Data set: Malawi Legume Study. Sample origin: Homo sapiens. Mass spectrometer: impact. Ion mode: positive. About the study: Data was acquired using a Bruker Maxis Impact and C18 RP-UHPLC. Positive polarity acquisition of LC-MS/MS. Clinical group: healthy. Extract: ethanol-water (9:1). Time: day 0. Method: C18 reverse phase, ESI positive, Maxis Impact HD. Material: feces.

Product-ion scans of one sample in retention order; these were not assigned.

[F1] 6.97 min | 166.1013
81.0411 8
82.0274 9
85.0424 8
107.0635 8
123.0571 5
124.0872 100
125.0717 7
126.0703 4
148.0931 14
151.0111 5
166.0997 86

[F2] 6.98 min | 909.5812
87.0264 6
87.0436 10
88.0493 9
145.0918 5
162.9977 4
231.0737 6
233.0280 6
238.2584 5
238.8604 6
265.1635 5
265.2705 5
288.8661 4
314.0055 4
326.1376 5
805.5483 5
863.5772 8
905.6287 10
909.5789 100

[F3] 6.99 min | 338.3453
84.0711 8
85.0995 8
95.0881 10
97.1003 23
109.0998 10
127.0414 13
139.0331 9
156.0557 12
168.1501 11
180.0752 8
212.1898 11
219.2140 8
238.1618 11
321.3160 24
322.3105 8
334.9080 10
336.2748 12
338.3478 100

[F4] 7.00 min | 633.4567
93.0701 10
147.0165 11
152.0038 5
180.9690 5
274.9160 7
373.2190 7
385.1308 5
437.2522 7
449.0957 8
456.8576 8
485.8345 6
487.9134 6
489.1635 7
489.2149 7
538.0291 5
593.1829 7
630.5079 15
633.4590 100

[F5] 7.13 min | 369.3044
90.9784 5
109.1092 10
113.0417 7
153.0740 9
157.0007 6
194.9744 11
201.1385 6
222.8717 6
229.1937 5
235.1176 7
270.1133 6
295.1573 8
303.1977 5
309.1667 7
324.3235 5
349.1956 7
367.2109 7
369.3025 100

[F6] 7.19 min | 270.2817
85.0264 4
85.1012 6
148.0836 4
152.0180 5
171.1292 4
175.1183 6
187.0993 7
187.1519 4
195.0126 5
204.0679 6
228.2410 10
229.2413 5
231.1280 7
233.1202 6
270.2824 100

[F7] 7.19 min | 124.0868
123.0897 9
124.0348 2
124.0875 100

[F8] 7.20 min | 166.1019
84.0382 9
120.9766 9
123.0923 6
124.0890 100
148.0890 19
151.0113 8
166.0999 70

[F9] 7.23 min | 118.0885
94.9402 4
118.0873 100

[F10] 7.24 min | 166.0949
84.0453 6
93.0667 4
107.0634 5
124.0898 100
125.0693 6
125.0858 10
148.0887 8
151.0142 8

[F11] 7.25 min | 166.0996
84.0432 13
102.9698 4
121.1050 5
124.0888 69
125.0674 5
126.0858 5
138.0555 5
150.0662 4
151.1001 4
166.1002 100

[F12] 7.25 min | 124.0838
83.0596 100
107.0584 88

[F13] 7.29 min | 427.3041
123.1163 5
128.9586 5
157.0346 7
158.0458 6
177.9925 6
189.0653 5
226.0551 7
277.0449 8
306.1640 8
322.0950 8
336.2316 6
358.9889 6
367.1476 6
390.9715 6
391.2254 6
425.2197 8
425.3133 12
427.3100 100

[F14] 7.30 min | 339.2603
135.0043 4
136.0731 3
137.1330 6
156.0526 4
272.0982 4
281.2614 4
291.8479 4
296.0734 3
296.1523 3
301.1887 4
337.1072 100

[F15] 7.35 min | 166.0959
107.0609 5
124.0868 100
125.0716 10
125.0899 6
126.0778 8
148.0602 7

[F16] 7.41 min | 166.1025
81.0409 4
83.0494 4
83.0611 4
121.0803 3
122.0827 3
124.0101 6
124.0662 5
124.0889 100
125.0711 3
125.0904 6
125.8766 3
137.1103 6
148.0835 6
151.0119 4
154.8414 3
166.0993 98

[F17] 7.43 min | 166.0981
81.0433 5
83.0587 4
84.0423 7
120.9810 6
124.0884 87
125.0731 12
148.0602 5
148.1040 6
166.1006 100

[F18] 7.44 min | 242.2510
90.9777 10
134.0850 11
143.0761 18
184.8925 11
193.0568 13
211.0945 8
215.0977 13
217.0885 10
220.0204 8
242.2538 100

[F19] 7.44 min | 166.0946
80.9487 7
81.0447 7
85.0434 12
124.0646 6
124.0880 100
125.0758 20
148.0920 10
150.0676 4

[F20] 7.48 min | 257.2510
81.0712 7
85.1046 16
87.0414 8
89.0597 10
95.0536 8
97.0980 9
101.0566 10
103.0747 9
111.0835 12
121.0866 8
121.1013 16
143.1097 8
160.1440 9
229.2067 7
238.8372 9
239.1404 8
241.1542 7
257.2543 100

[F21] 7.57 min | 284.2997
80.9458 6
113.0596 6
125.0984 9
129.1306 5
137.1339 6
155.1121 5
185.1510 6
195.1728 5
199.1113 5
216.9268 7
225.1253 11
226.1001 7
226.1431 9
242.2856 6
247.0949 5
247.2355 6
284.2992 100

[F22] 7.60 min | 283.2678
80.9503 76
81.0710 100
93.0724 57
97.1035 57
102.0914 52
107.0866 98
115.0793 93
125.0975 40
134.0961 64
163.1497 67
199.2094 40
203.0986 57
227.1977 43
242.1378 69
247.2097 76
265.2440 45
267.1529 60
281.3001 43

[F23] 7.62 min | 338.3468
125.1323 56
148.0919 42
151.0977 100
190.1035 34
245.0824 50
271.1050 48
338.3423 50

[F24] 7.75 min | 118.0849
94.9438 4
100.1160 4
101.9523 5
118.0877 100

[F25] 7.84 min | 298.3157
80.9450 4
87.9762 4
95.0829 3
116.1089 5
184.9032 6
189.0212 3
195.9478 3
207.1837 7
211.1727 4
223.1911 4
254.3010 4
256.2706 13
257.2491 9
258.9243 4
271.1538 4
275.2677 4
282.2915 5
298.3145 100

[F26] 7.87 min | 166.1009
92.9762 6
107.0616 7
109.0787 3
115.9633 5
124.0636 4
124.0886 85
125.0683 4
147.0921 3
148.0876 6
166.0996 100

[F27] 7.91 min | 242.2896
126.0262 8
135.0760 10
145.0449 7
145.0674 6
163.1538 7
184.0599 10
184.8959 9
185.0773 9
190.9376 31
201.0745 8
203.0930 5
213.9895 7
220.8718 7
224.1029 9
242.2877 100

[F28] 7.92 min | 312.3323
80.9506 8
88.0734 9
101.0613 4
105.0282 7
107.0918 6
109.1030 6
120.9860 5
123.0431 4
148.0847 5
149.0589 14
202.0944 4
242.8535 5
248.2467 5
270.2803 7
271.2943 16
272.1559 6
312.3316 100

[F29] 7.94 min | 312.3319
88.0762 4
130.1269 2
137.0607 2
149.0605 2
168.0446 2
175.0415 2
184.8940 2
195.1097 2
196.0668 2
219.1737 2
230.1427 3
244.1633 1
254.1475 2
270.2822 10
293.1462 2
296.1549 2
310.3207 2
312.3317 100

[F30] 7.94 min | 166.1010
80.9451 4
96.0714 4
107.0597 9
109.0783 3
121.0463 4
121.9687 2
124.0888 56
125.0736 14
126.0654 3
148.0897 14
166.1001 100

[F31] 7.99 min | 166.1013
83.0601 2
107.0596 3
111.9875 3
117.9596 2
123.0801 4
124.0900 60
125.0698 2
125.0896 8
139.0993 5
166.1003 100

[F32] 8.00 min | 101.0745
89.0080 13
98.0082 5
101.0725 100

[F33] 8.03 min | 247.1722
106.0838 7
107.0590 5
122.0204 5
124.0896 100
125.0938 7
140.9762 5
148.0939 7
166.1035 10
179.0062 5
189.1004 6
189.1264 7
201.1070 6
221.1591 7
222.9805 5
226.1465 5
230.0583 5
241.2623 6
247.1715 16

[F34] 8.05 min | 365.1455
90.9777 7
101.0611 11
121.0688 8
139.1108 7
158.9646 7
167.1072 6
184.0726 7
197.1925 8
226.9538 9
252.8752 6
265.2791 9
295.1569 7
323.1381 5
324.8287 7
325.1918 9
363.1719 7
363.2564 9
365.1417 100

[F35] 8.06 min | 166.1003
82.0290 3
83.0596 3
86.0618 3
107.0594 3
124.0200 2
124.0528 2
124.0886 85
125.0888 12
125.1217 4
127.0670 4
148.0863 5
149.0716 3
149.0965 3
151.0152 3
166.1009 100

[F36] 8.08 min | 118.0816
76.9360 100
100.1162 68
104.9408 87

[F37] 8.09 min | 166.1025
80.9473 4
83.0563 2
84.0460 2
108.0641 1
123.0950 2
124.0252 2
124.0641 2
124.0891 56
125.0733 11
125.0865 7
125.9929 1
142.9635 2
148.0883 6
149.0798 2
150.0645 2
166.1004 100

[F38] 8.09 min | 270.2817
97.1029 3
110.0940 2
147.0185 2
189.1241 5
225.2297 2
230.1476 12
252.2808 3
270.2838 100

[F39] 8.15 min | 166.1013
83.0621 4
84.0450 3
107.0464 4
120.0775 2
124.0670 6
124.0888 89
125.0806 9
129.1464 4
148.0976 5
149.0871 3
166.0999 100

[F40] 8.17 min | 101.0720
83.0869 10
101.0717 100

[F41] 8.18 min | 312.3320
85.1027 5
142.9428 4
149.0599 15
150.1056 4
168.0450 4
207.9781 6
230.1479 3
242.8147 4
255.0637 6
265.2499 5
270.2882 21
271.2789 6
272.1634 6
310.3163 9
312.3336 100

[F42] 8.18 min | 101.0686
83.0855 10
89.0043 5
99.0095 4
101.0721 100

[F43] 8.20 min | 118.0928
76.9364 100
96.9983 31
112.9512 33

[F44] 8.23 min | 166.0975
84.0452 3
97.0765 4
105.9385 2
124.0595 4
124.0897 100
125.0834 13
126.0745 4
148.0861 6
149.0753 4
151.0759 3
166.1003 92

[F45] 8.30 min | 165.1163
82.0680 10
83.0609 9
84.0440 10
85.0371 13
107.0646 22
115.9579 9
119.9929 8
123.0790 8
124.0874 96
125.0859 35
137.0737 10
148.0829 18
150.0920 11
165.1134 100

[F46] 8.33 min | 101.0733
83.0872 13
98.0063 5
101.0723 100

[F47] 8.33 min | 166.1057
81.0428 4
83.0598 5
84.0410 6
107.0430 3
107.0622 4
108.0604 4
110.0982 5
110.9342 3
116.9761 5
124.0897 100
125.0744 6
125.0955 4
125.1095 3
148.0919 7
149.0725 4
150.0668 9

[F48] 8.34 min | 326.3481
90.9777 9
125.0390 7
148.0002 6
164.0825 7
173.9883 5
180.0755 5
184.8929 12
185.8983 6
189.1103 6
190.9121 8
191.0151 5
223.9612 6
242.8542 10
255.1353 7
262.9064 7
284.2921 8
304.9203 7
326.3462 100

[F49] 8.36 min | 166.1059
83.0594 4
84.0444 13
107.0606 2
108.0073 4
109.0793 5
120.0866 6
120.9764 4
124.0883 100
125.0713 8
148.0896 23
150.0666 3
151.0085 3

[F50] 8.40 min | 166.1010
83.0262 2
83.0625 2
84.0397 2
85.0445 4
107.0501 2
107.0640 4
108.0446 2
124.0900 64
125.0747 9
125.1016 4
126.0776 2
148.0925 8
150.1044 2
166.0999 100

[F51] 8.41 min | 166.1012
81.0453 3
84.0452 5
107.0630 2
109.0029 2
110.0729 2
110.9379 1
121.0750 2
124.0892 72
125.0876 5
126.0706 2
137.0826 2
148.0808 5
149.0740 2
149.0929 2
149.1346 2
150.0720 2
166.1007 100

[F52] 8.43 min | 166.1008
84.0484 3
107.0587 6
108.9998 2
123.0932 5
124.0606 2
124.0887 83
124.1474 3
125.0869 7
125.1113 3
125.9186 2
148.0903 16
149.0936 4
149.9014 4
151.0201 2
164.0148 3
166.1009 100

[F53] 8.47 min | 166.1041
83.0249 2
83.0592 1
84.0461 7
84.0814 1
96.0491 1
107.0623 4
124.0894 59
125.0720 2
125.0913 4
126.0661 1
148.0856 2
149.0665 1
149.0821 2
166.1010 100

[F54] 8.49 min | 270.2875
84.0457 29
107.9678 25
124.0917 47
132.0714 19
133.9851 26
135.0058 30
148.0910 25
151.0089 26
184.8891 27
186.0924 27
189.1145 20
214.1349 23
225.0282 16
226.2202 18
228.1297 21
230.1425 100
237.1888 26
262.0557 24

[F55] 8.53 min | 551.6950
80.9484 63
100.1136 71
127.1462 58
157.1091 62
182.1504 56
184.8870 69
186.1185 100
190.9001 87
200.1395 56
215.1456 60
224.0655 58
267.1819 69
273.1427 63
296.2628 69
334.9006 58
375.9026 62
509.4067 58
517.4366 69

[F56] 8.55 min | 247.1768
80.9455 5
122.0710 5
124.0860 100
125.0914 5
129.0526 7
137.1303 4
143.9709 4
148.0126 5
148.0762 3
150.1081 4
165.1125 8
179.0604 5
184.0047 4
185.9747 3
189.0619 7
204.1200 4
206.1337 5
229.1113 5

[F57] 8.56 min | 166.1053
83.0526 3
84.0423 3
84.0626 2
107.0608 2
107.9632 3
120.0798 3
120.9830 3
124.0870 100
124.1266 3
125.0788 9
125.1091 2
137.0699 3
137.0940 2
148.0551 2
148.0847 8
149.0772 2
149.0888 3

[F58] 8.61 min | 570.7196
81.0286 18
162.9058 8
215.1232 10
226.9536 9
232.0640 10
235.9677 8
247.8271 9
267.1794 16
325.2243 12
332.8773 9
332.9804 10
342.7364 10
354.1035 9
438.8018 9
487.8880 9
568.3690 13
569.0650 10
570.7181 100

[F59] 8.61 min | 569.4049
190.9157 50
213.0541 41
215.1321 40
226.9514 100
255.1256 46
255.1969 43
274.1776 43
278.0435 53
302.2088 43
311.3200 40
328.3447 39
339.0186 40
342.2203 57
386.9876 46
426.8040 41
427.2654 40
447.3326 53
458.1382 46

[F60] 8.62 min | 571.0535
101.0574 4
117.0910 12
175.1332 6
186.1218 7
215.1422 5
226.9574 4
229.0704 4
244.1668 8
248.1655 4
297.2875 6
353.2343 4
466.7923 4
488.8759 4
525.7858 6
563.2185 5
568.4507 4
569.3254 6
571.0559 100
